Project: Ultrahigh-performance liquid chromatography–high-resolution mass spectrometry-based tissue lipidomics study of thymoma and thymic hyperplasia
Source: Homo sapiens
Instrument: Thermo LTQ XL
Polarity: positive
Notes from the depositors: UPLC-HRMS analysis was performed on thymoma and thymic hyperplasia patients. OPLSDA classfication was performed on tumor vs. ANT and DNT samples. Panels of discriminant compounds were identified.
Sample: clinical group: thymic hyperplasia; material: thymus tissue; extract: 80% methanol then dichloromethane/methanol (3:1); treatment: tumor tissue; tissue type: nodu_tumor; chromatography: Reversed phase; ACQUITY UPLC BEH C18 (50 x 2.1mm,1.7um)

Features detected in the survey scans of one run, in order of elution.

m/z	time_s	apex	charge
254.164	34	1.6e4	-
256.191	34	1.4e4	-
210.170	34	1.3e4	-
186.148	34	1.2e4	-
182.080	34	1.0e4	-
241.517	34	7.6e3	-
175.119	35	5.1e4	-
310.234	35	3.3e4	-
200.164	35	3.1e4	-
811.304	35	3.0e4	-
148.060	35	3.0e4	-
106.950	35	2.8e4	-
259.238	35	2.5e4	-
632.413	35	2.4e4	-
226.180	35	2.2e4	-
228.189	35	2.0e4	-
228.201	35	1.9e4	-
476.261	35	1.9e4	-
218.219	35	1.9e4	-
232.190	35	1.8e4	-
165.102	35	1.7e4	-
133.097	35	1.7e4	-
105.041	35	1.6e4	-
474.282	35	1.4e4	-
258.206	35	1.2e4	-
262.248	35	9.7e3	-
150.058	35	7.8e3	-
518.308	36	4.8e4	-
251.185	36	4.0e4	-
240.196	36	3.2e4	-
823.361	36	2.0e4	-
285.253	36	1.7e4	-
326.208	36	1.3e4	-
602.250	36	1.2e4	-
246.230	36	1.0e4	-
660.444	37	5.8e4	1
840.354	37	5.2e4	-
818.406	37	4.5e4	1
432.209	37	4.4e4	-
433.252	37	3.2e4	-
318.321	37	3.2e4	-
541.324	37	3.1e4	-
147.112	37	2.5e4	-
242.211	37	2.4e4	-
460.237	37	2.3e4	-
616.417	37	1.8e4	-
460.305	37	1.7e4	-
489.308	37	1.6e4	-
260.259	37	1.5e4	-
274.249	38	6.9e4	-
275.269	38	5.9e4	-
851.393	38	5.6e4	1
196.821	38	4.8e4	-
384.306	38	4.7e4	-
460.280	38	4.4e4	-
428.333	38	3.2e4	-
189.097	38	2.9e4	-
244.227	38	2.6e4	-
340.281	38	2.3e4	-
284.269	38	2.0e4	-
754.483	38	1.8e4	-
450.377	38	1.6e4	-
460.315	38	1.4e4	-
378.319	38	1.4e4	-
267.243	38	1.3e4	-
461.255	38	1.2e4	-
632.251	38	1.1e4	-
296.255	38	1.1e4	-
502.279	38	7.4e3	-
151.035	39	7.3e4	-
460.252	39	5.2e4	1
732.513	39	4.7e4	1
283.741	39	3.5e4	-
710.457	39	2.7e4	1
319.309	39	2.5e4	-
108.060	39	2.4e4	-
460.244	39	2.3e4	-
198.713	39	2.3e4	-
254.211	39	1.9e4	-
235.190	39	1.2e4	-
256.255	39	1.1e4	-
529.324	39	1.1e4	-
110.008	39	9.9e3	-
196.902	39	9.2e3	-
198.698	39	8.7e3	-
244.263	40	3.8e4	-
198.711	40	3.1e4	-
429.352	40	1.8e4	-
483.246	40	1.7e4	-
618.265	40	1.6e4	-
274.709	40	1.4e4	-
214.253	40	1.1e4	-
241.512	40	1.1e4	-
315.443	40	1.1e4	-
135.078	40	1.0e4	-
463.274	40	9.4e3	-
230.123	40	7.3e3	-
437.173	40	4.6e4	1
273.493	40	3.4e4	-
503.308	40	3.2e4	1
198.709	40	3.1e4	-
555.524	40	2.3e4	-
564.191	40	2.3e4	-
794.824	40	2.1e4	-
478.320	40	2.0e4	-
186.221	40	1.6e4	-
268.227	40	1.6e4	-
966.036	40	1.5e4	-
354.226	40	1.3e4	-
115.068	40	1.2e4	-
871.332	40	8.5e3	-
158.154	40	8.0e3	-
272.960	40	6.9e3	-
235.000	40	5.9e3	-
301.284	41	3.5e4	-
304.299	41	3.1e4	-
198.706	41	2.3e4	-
332.314	41	1.1e4	-
274.782	41	7.7e3	-
524.454	41	7.3e3	-
288.289	42	6.8e4	1
439.189	42	4.0e4	1
368.313	42	3.0e4	-
686.458	42	1.8e4	-
343.294	42	1.6e4	-
316.284	43	6.9e4	-
196.817	43	3.8e4	-
386.324	43	2.1e4	-
530.230	43	1.5e4	-
382.294	43	9.8e3	-
437.371	43	7.4e3	-
196.735	43	6.4e3	-
220.112	44	7.9e4	-
716.505	44	4.7e4	1
434.382	44	3.5e4	-
614.178	44	3.5e4	1
280.248	44	3.1e4	-
676.231	44	2.7e4	1
708.283	44	2.2e4	-
302.287	44	2.0e4	-
322.237	44	2.0e4	-
709.286	44	1.7e4	-
684.160	44	1.3e4	1
294.242	44	1.3e4	-
332.118	44	1.3e4	-
707.237	44	1.1e4	-
278.247	44	8.3e3	-
636.165	44	7.2e3	-
286.237	44	6.8e3	-
294.206	45	3.8e4	-
632.169	45	2.1e4	1
442.314	45	1.3e4	-
303.315	45	1.3e4	-
256.300	45	1.2e4	-
324.273	45	1.1e4	-
110.059	45	8.8e3	-
339.299	45	7.9e3	-
284.280	45	5.8e3	-
184.180	45	5.0e3	-
206.096	46	6.8e4	-
196.814	46	2.9e4	-
145.169	46	2.7e4	-
111.091	46	2.2e4	-
631.161	46	2.1e4	-
664.460	46	1.1e4	-
442.257	46	1.0e4	-
638.327	46	1.0e4	-
708.486	46	9.6e3	-
250.956	46	7.1e3	-
114.091	46	4.8e3	-
314.341	47	7.3e4	1
214.180	47	5.4e4	-
273.254	47	4.9e4	-
576.408	47	3.8e4	-
411.356	47	3.5e4	1
518.321	47	3.5e4	1
280.263	47	2.7e4	-
664.158	47	2.4e4	1
328.357	47	2.4e4	-
620.433	47	1.9e4	-
361.341	47	1.7e4	-
344.315	47	1.6e4	-
646.147	47	1.3e4	-
390.297	47	1.1e4	-
522.412	47	1.1e4	-
275.211	47	8.3e3	-
616.458	47	7.3e3	-
286.274	47	5.1e3	-
532.382	48	6.8e4	1
568.337	48	4.2e4	1
324.216	48	3.5e4	-
472.362	48	3.1e4	-
468.307	48	2.4e4	1
548.272	48	2.0e4	-
522.280	48	1.6e4	-
298.180	48	1.5e4	-
427.066	48	1.5e4	-
672.479	48	1.4e4	-
317.114	48	1.4e4	-
301.141	48	1.4e4	-
